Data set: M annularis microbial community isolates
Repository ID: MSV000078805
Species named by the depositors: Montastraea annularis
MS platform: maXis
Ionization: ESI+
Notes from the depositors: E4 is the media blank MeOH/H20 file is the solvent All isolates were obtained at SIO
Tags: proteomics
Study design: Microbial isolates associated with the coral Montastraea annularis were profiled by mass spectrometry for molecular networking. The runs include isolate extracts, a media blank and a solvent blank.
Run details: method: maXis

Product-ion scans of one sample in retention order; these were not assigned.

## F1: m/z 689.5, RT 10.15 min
Mass	689.5	600.8	593.9	227.0	644.4	610.8	216.9	420.9	614.8	522.8	351.0	403.2	603.2	644.7	689.4	156.0	670.1	362.8	446.8	581.4	687.4	689.2	503.8	538.3	358.8	334.9	640.9	643.8
Relative intensity	999	207	196	178	170	166	163	163	152	148	144	144	144	141	137	133	133	130	130	126	126	126	122	122	118	115	111	111

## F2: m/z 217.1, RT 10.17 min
Mass	217.1	101.4	200.9	194.6	217.1	122.1	215.1	109.9	120.1
Relative intensity	999	565	516	352	344	279	279	205	156

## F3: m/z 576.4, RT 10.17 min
Mass	576.4	573.4	574.4	460.8	363.1	488.8	330.9	528.8	227.0	490.9	514.8	312.9	531.8	529.9	532.8	318.9	334.7	438.9	441.9	540.8	448.2	342.4	308.9	576.3	256.9	528.9	561.4	431.9
Relative intensity	999	674	614	554	541	541	529	517	505	481	481	457	445	421	421	409	397	397	397	397	385	361	349	349	325	313	289	205

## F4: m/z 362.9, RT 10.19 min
Mass	227.0	159.0	363.2	244.7	241.2	258.1	363.3	227.0	103.4	229.0	265.2	300.9	227.6	360.3	249.9	125.9	205.4	361.3	318.9	319.9	350.2	189.8	229.5	339.2	319.0	341.2	316.9	356.3
Relative intensity	999	493	375	368	361	348	342	335	329	309	309	309	296	276	270	263	263	263	243	230	230	210	204	197	191	151	145	138

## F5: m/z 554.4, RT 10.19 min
Mass	551.4	551.6	344.3	487.2	326.9	551.3	432.7	295.1	470.9	227.0	446.8	504.8	454.8	109.1	330.9	552.4	552.6	554.6	470.8	538.8	385.2	462.8	219.0	300.9	338.8	552.4	501.8	508.8
Relative intensity	999	565	546	509	462	435	398	388	379	361	361	361	351	333	333	333	333	324	314	314	287	287	268	268	259	250	231	231

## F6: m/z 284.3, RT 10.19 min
Mass	284.3	252.9	99.9	261.4	284.3	220.9	243.9	204.7	207.0	282.2	231.9	264.0	200.9	267.3	246.5	240.9
Relative intensity	999	408	361	329	309	302	296	289	256	243	237	204	191	184	145	125

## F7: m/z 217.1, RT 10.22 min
Mass	217.1	191.9	172.1	95.6	215.2	200.9	183.5	137.4	172.6
Relative intensity	999	594	396	310	267	215	69	52	43

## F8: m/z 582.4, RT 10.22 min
Mass	582.4	418.8	330.2	412.8	478.7	442.8	580.4	161.1	337.2	423.8	525.8	372.1	484.8	240.9	580.1	148.6	446.9	225.3	398.9	569.3	253.0	440.9	499.7	518.8	352.8	313.0	512.8	562.8
Relative intensity	999	305	276	276	276	256	231	226	226	226	226	217	217	212	212	207	207	197	197	197	192	182	182	182	177	172	172	172

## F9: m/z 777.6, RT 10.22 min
Mass	777.6	523.3	504.8	709.2	431.8	689.2	694.7	216.9	661.7	714.7	670.6	573.5	247.1	406.3	691.3	603.7	603.7	608.0	664.7	334.9	573.1	498.8	661.7	684.7	709.7	523.8	688.7	715.7
Relative intensity	999	631	568	568	558	526	515	484	484	463	431	421	410	410	410	400	389	389	389	379	379	368	358	358	358	347	347	347

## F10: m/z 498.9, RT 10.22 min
Mass	496.3	390.8	159.0	227.0	397.2	411.8	496.8	202.1	460.1	244.1	455.2	436.9	371.9	386.9	430.9	176.8	430.8	367.0	438.8	304.7	322.9	362.9	301.9	458.4	336.9	427.9	368.9	498.8
Relative intensity	999	662	536	536	494	494	494	484	473	463	452	431	421	421	421	410	410	400	400	389	389	389	379	368	358	347	337	326

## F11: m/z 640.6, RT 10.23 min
Mass	283.3	408.2	469.2	565.2	284.3	238.0	284.9	255.2	311.3	249.2	300.9	322.9	239.9	340.9	360.9	640.6	460.8	606.7	640.6	524.8	528.8	316.9	322.9	342.9	432.9	462.8	351.2	557.2
Relative intensity	999	810	688	661	648	607	594	567	567	554	540	526	500	500	500	500	486	486	459	446	405	378	378	378	378	378	364	364

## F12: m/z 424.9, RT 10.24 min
Mass	360.9	425.3	342.9	424.8	175.1	308.9	370.8	319.4	378.9	151.0	399.8	423.2	169.0	341.2	376.9	411.4	239.1	356.9	167.7	358.2	422.4	141.0	288.9	414.3	314.2	341.2	380.2	185.0
Relative intensity	999	831	619	504	495	451	442	424	424	416	407	398	389	380	380	380	371	371	362	362	362	345	345	345	327	327	310	300

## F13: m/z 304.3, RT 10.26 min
Mass	304.3	206.9	148.3	200.0	250.5	94.9	116.6	238.9	212.2	236.9	302.2	225.9	281.9	279.1	284.9
Relative intensity	999	118	112	107	105	100	98	96	93	93	93	89	86	82	73

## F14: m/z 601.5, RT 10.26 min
Mass	601.5	558.8	536.8	528.3	598.4	523.5	598.2	598.9	465.2	533.4	261.9	146.1	588.8	269.6	311.3	599.4	601.6	492.8	545.4	200.9	561.9	599.6	418.9	420.9	422.8	497.8	417.3	317.2
Relative intensity	999	178	159	143	130	127	127	124	121	121	115	111	108	99	99	95	95	89	86	80	80	73	70	70	70	70	67	64

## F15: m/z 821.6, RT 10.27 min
Mass	821.6	699.7	710.7	571.2	495.3	515.7	803.6	251.9	688.9	708.7	808.1	546.8	620.7	649.5	763.7	727.8	430.9	458.8	644.7	768.9	787.0	821.5	321.2	429.2	730.7	592.8	813.2	780.0
Relative intensity	999	394	371	356	340	333	333	318	303	303	288	280	280	272	272	265	257	257	257	257	257	257	250	250	250	242	235	227

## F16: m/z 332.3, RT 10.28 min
Mass	332.3	131.0	199.0	295.9	194.9	330.2	157.3	332.1	310.9	168.0	260.9	292.9	332.2	236.7	98.7
Relative intensity	999	644	577	477	444	433	422	377	366	278	255	255	133	122	67

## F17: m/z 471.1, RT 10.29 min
Mass	471.3	392.8	471.1	377.0	295.2	137.8	441.8	452.0	405.9	468.4	322.9	413.3	440.8	252.9	382.9	210.0	431.2	446.9	229.0	130.0	353.3	172.1	347.2	401.9	469.4	360.9	329.2	230.4
Relative intensity	999	689	619	490	470	460	450	450	440	420	410	400	400	390	390	380	380	380	360	350	350	340	340	330	310	300	290	280

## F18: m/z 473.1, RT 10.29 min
Mass	471.4	471.1	271.0	473.1	473.4	282.9	172.1	415.3	446.9	109.9	115.7	226.9	431.2	471.3	188.8	370.9	429.8	470.3	174.1	471.3	223.2	454.2	405.2	266.0	292.9	371.2	470.4	408.8
Relative intensity	999	692	571	527	472	461	450	450	439	428	417	417	395	395	384	384	373	373	362	362	340	340	329	318	318	318	285	220

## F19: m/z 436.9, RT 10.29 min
Mass	437.2	437.2	371.2	240.9	372.9	392.8	270.1	256.9	313.9	345.2	288.9	429.3	125.1	371.1	370.9	394.2	371.3	302.9	417.1	181.1	340.9	390.9	320.9	350.1	432.5	265.9
Relative intensity	999	641	623	449	422	412	385	376	376	348	339	339	321	312	293	293	266	257	257	238	238	238	229	229	110	82

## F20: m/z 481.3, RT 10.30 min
Mass	481.3	420.9	348.9	351.3	443.8	191.1	229.4	323.9	347.9	375.1	247.9	300.9	355.8	443.4	133.2	432.8	395.2	313.1	329.2	479.2	390.9	385.8	436.9	381.3	123.7	420.8	481.4	397.0
Relative intensity	999	431	424	417	402	345	338	331	316	316	302	302	295	288	280	280	273	259	259	259	237	223	223	208	201	194	180	165

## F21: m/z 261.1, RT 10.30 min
Mass	261.1	224.1	132.0	221.0	261.2	244.9	259.1	105.1	173.1	160.0	238.9	260.9	172.4	256.0	258.3
Relative intensity	999	350	294	289	283	272	266	261	233	211	194	183	172	122	78

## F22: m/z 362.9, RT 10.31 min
Mass	227.0	159.0	300.8	360.2	338.8	151.7	224.9	301.9	198.0	307.2	220.0	295.0	317.0	125.1	300.9	361.2	363.2	363.1	159.0	282.9	361.2	297.1
Relative intensity	999	671	307	307	300	293	293	293	271	271	264	264	264	243	221	214	214	157	121	121	114	71

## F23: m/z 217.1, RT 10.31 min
Mass	217.1	200.9	195.0	217.2	215.1	191.0
Relative intensity	999	705	288	257	196	92

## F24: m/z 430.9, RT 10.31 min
Mass	227.0	429.3	159.0	170.6	409.3	301.6	430.8	428.3	386.9	387.2	307.9	136.9	231.8	282.9	322.9	389.2	393.2	391.2	409.2	139.9	320.9	142.7	227.0	180.4	278.9	311.3	211.0	224.9
Relative intensity	999	419	341	299	299	275	275	263	257	251	239	233	233	221	221	221	221	215	215	209	209	203	197	191	185	185	174	174

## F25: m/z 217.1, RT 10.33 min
Mass	217.1	175.1	201.4	133.0	156.9	217.2	200.9	96.2	214.3	217.0	188.2	135.2
Relative intensity	999	404	404	389	351	351	275	267	252	214	198	38

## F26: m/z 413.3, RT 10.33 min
Mass	413.3	260.2	413.3	311.2	341.2	368.9	322.9	371.2	343.1	411.3	331.2	398.2	348.8	300.9	366.4	234.5	361.3	411.2	413.2	344.8	323.9	263.0	277.5	373.2	373.2	271.1	286.3	407.6
Relative intensity	999	317	290	285	285	269	258	252	231	231	226	226	220	215	193	172	172	172	172	161	140	118	118	118	107	91	75	75

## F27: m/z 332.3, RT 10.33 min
Mass	332.3	276.9	294.2	329.2	201.9	332.1	193.5	266.9	309.9	332.6	332.6	240.3	241.0
Relative intensity	999	238	204	141	131	131	121	116	107	82	82	53	53

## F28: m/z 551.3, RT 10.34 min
Mass	551.3	551.6	537.7	537.3	549.4	278.9	381.2	549.2	288.9	488.8	449.3	490.9	551.2	382.8	460.8	481.3	490.2	371.8	478.8	548.4	215.1	512.7	322.9	439.8	464.8	487.8	490.8	415.3
Relative intensity	999	910	856	821	821	714	714	714	696	696	678	678	642	624	624	624	607	589	571	571	553	553	535	535	517	464	464	446

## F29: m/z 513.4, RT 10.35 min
Mass	513.4	510.3	129.0	299.3	362.8	510.8	152.9	482.3	338.9	378.5	511.3	511.5	510.0	456.2	511.3	226.9	475.8	407.8	511.2	288.9	364.8	413.3	311.9	401.8	424.8	513.2	513.3	416.8
Relative intensity	999	264	148	136	136	136	130	130	127	125	125	122	119	116	113	110	110	104	104	101	101	101	98	98	98	98	95	92

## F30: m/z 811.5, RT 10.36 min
Mass	195.0	793.4	368.6	811.5	808.5	311.3	809.5	515.2	611.2	711.2	761.8	425.2	549.7	705.6	487.3	317.7	578.8	647.9	733.7	424.8	655.7	698.7	765.5	692.7	741.7	640.5	659.7	771.5
Relative intensity	999	745	507	484	453	423	400	384	330	323	315	307	307	300	292	277	277	277	277	269	269	269	269	261	261	254	254	254

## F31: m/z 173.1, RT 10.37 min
Mass	114.6	173.1	160.1	115.0
Relative intensity	999	786	753	344

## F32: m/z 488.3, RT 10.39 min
Mass	240.9	440.8	398.9	444.9	488.3	162.9	300.2	308.9	485.8	376.8	276.9	194.0	156.1	288.9	421.8	466.2	354.9	222.9	265.2	223.9	377.9	409.8	226.9	436.9	349.9	485.4	488.4	424.8
Relative intensity	999	584	453	400	400	384	369	369	353	346	323	315	307	300	300	300	292	284	277	269	246	246	238	238	230	230	230	223

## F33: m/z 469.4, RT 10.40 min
Mass	469.4	469.3	324.5	322.9	466.3	407.9	130.0	469.3	266.0	290.4	393.8	353.9	416.8	466.8	384.8	467.2	401.9	467.8	224.4	259.1	386.3	237.6	457.8	267.3	264.6	267.1	423.0	185.1
Relative intensity	999	229	162	156	156	153	143	143	134	134	127	124	124	124	121	121	118	115	108	105	105	102	102	99	95	95	95	92

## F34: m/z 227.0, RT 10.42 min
Mass	185.1	156.1	156.9	193.9	144.0	225.2	227.2	164.0	200.2	212.1	143.0	115.0	183.1	225.1	172.9	210.1	159.0	143.0	227.0
Relative intensity	999	835	766	753	671	575	575	561	534	534	520	506	506	493	479	465	438	383	192

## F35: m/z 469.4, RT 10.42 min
Mass	469.4	467.3	447.8	118.0	464.9	449.9	128.1	185.9	264.9	466.4	314.9	266.0	287.0	407.9	466.8	365.9	426.2	467.8	353.0	216.0	407.1	440.4	467.3	469.3	331.9	466.3	441.8	165.0
Relative intensity	999	242	187	183	169	166	162	159	156	156	149	145	145	145	145	142	142	142	135	131	131	131	131	131	118	118	114	111

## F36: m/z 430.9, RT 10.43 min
Mass	227.0	300.9	298.9	369.9	341.9	279.2	139.8	242.1	430.8	159.0	202.0	361.9	391.2	181.0	356.1	159.0	259.8	368.9	304.8	314.8	393.2	429.3	388.9	411.2	431.2	117.0	405.2	227.2
Relative intensity	999	405	306	300	276	270	259	259	229	223	212	206	200	194	194	188	188	188	176	170	170	159	135	129	129	123	123	112

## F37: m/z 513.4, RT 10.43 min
Mass	227.0	513.4	418.8	513.3	510.4	144.6	306.9	453.8	243.9	430.1	292.8	362.9	388.8	451.8	154.4	302.9	346.8	419.8	511.4	284.8	471.8	422.9	300.9	173.1	242.9	318.8	381.0	511.8
Relative intensity	999	700	504	470	401	384	384	376	367	367	359	350	350	350	341	341	341	341	341	333	333	324	316	307	307	290	290	290

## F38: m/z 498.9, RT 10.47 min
Mass	227.0	420.8	230.0	496.9	294.9	227.9	342.9	496.3	159.0	436.9	353.1	438.9	300.9	323.9	359.9	430.9	496.8	431.9	390.9	499.2	301.9	362.9	379.2	400.4	450.8	496.5	322.9	458.8
Relative intensity	999	797	557	538	471	461	451	451	432	403	394	375	365	365	365	355	355	346	327	327	317	317	317	307	307	307	288	288

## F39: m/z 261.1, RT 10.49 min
Mass	261.1	217.2	234.1	157.9	219.0	207.1	230.9	200.9	259.1	183.6	261.2
Relative intensity	999	284	249	238	223	213	157	127	61	51	51

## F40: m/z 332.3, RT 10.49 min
Mass	332.3	200.9	235.6	103.9	246.1	243.1	198.0	165.9	266.0	169.2	289.2	330.2	316.2	115.3
Relative intensity	999	417	363	342	308	267	246	205	198	192	157	157	82	41

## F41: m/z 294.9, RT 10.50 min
Mass	227.0	159.0	149.0	293.2	158.5	270.9	287.1	293.0	227.0	261.2	295.1	122.1
Relative intensity	999	632	292	217	208	199	199	195	172	172	137	88

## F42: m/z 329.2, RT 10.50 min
Mass	313.9	193.9	287.2	188.0	329.2	286.3	327.2	240.3	272.2	329.3	125.1	279.5
Relative intensity	999	960	960	903	826	807	653	577	577	500	365	269

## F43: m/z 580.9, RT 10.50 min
Mass	242.9	516.9	360.9	424.8	402.9	534.9	362.4	446.9	496.8	532.8	464.8	422.8	512.9	578.8	308.9	413.3	312.9	398.9	391.8	402.8	446.0	378.9	536.9	243.9	376.2	383.8	443.1	488.8
Relative intensity	999	979	938	938	918	918	897	897	897	856	836	816	816	795	775	775	754	754	734	734	734	714	693	673	673	673	673	673

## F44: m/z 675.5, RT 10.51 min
Mass	410.3	675.5	577.8	630.8	183.4	422.9	460.8	288.9	362.9	430.9	515.8	579.8	628.8	420.8	429.8	467.8	616.7	391.2	479.4	590.8	366.8	505.9	637.2	363.9	635.7	651.2	290.5	671.0
Relative intensity	999	930	791	749	666	666	666	652	652	624	624	597	569	541	527	527	527	500	500	500	486	486	486	458	458	458	444	444

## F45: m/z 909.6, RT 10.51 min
Mass	909.7	836.6	234.2	686.0	111.1	470.8	827.7	794.7	786.9	821.7	852.8	646.7	836.2	825.6	906.6	572.8	627.7	819.7	699.2	700.7	823.0	845.7	598.8	833.1	876.6	596.8	725.8	729.7
Relative intensity	999	519	470	470	460	460	460	450	440	440	400	390	390	380	380	370	370	370	360	360	360	360	340	340	340	320	320	310

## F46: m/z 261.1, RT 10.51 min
Mass	261.1	131.1	105.2	202.9	241.0	238.0	259.2	230.9	185.1	199.1	174.9	238.1	116.6	201.6
Relative intensity	999	150	117	112	112	109	106	99	96	80	78	75	73	13

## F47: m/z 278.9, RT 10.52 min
Mass	256.1	238.0	246.2	268.4	277.2	279.1	214.0	193.0	236.1	277.2	278.9	177.5	108.9	254.2	277.1	263.1	157.9	172.0	208.1	215.0	263.9	212.0	172.9
Relative intensity	999	712	657	616	561	561	547	534	534	520	520	506	493	493	493	479	452	397	383	383	356	329	287

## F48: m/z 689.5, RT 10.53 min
Mass	223.0	300.9	603.3	689.5	482.8	412.9	399.3	634.0	267.1	611.8	687.4	460.8	234.2	384.4	593.5	232.9	587.7	672.4	476.8	227.0	619.5	626.7	531.3	289.0	599.7	686.4	558.7	406.8
Relative intensity	999	725	595	595	559	547	523	500	488	488	488	476	452	452	440	428	428	428	416	392	392	392	369	345	333	333	321	309

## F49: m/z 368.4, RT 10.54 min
Mass	368.4	325.4	302.9	252.9	320.6	366.2	349.2	241.1	292.9	303.9	299.1	366.3	157.0	330.7	368.5	348.9	336.8	368.8	329.9
Relative intensity	999	230	200	191	191	178	174	169	161	156	152	117	113	74	70	65	56	56	43

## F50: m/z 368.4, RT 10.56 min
Mass	368.4	368.3	184.9	329.2	300.9	338.4	324.3	302.9	366.1	366.3	352.5	299.0	279.9	366.0	366.2	352.9	230.9	331.3	285.2	368.2	159.0
Relative intensity	999	256	199	180	168	168	165	161	153	130	122	119	115	111	107	100	88	84	80	80	19

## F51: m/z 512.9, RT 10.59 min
Mass	510.3	476.6	241.1	482.2	510.8	413.3	466.9	228.1	288.9	365.9	234.2	413.3	447.9	227.1	470.8	388.9	452.4	468.8	231.1	242.9	466.4	468.9	243.9	311.9	226.9	472.1	511.3	513.3
Relative intensity	999	694	646	611	611	588	588	540	517	517	505	505	505	494	494	482	482	482	470	470	470	470	458	458	435	435	423	423
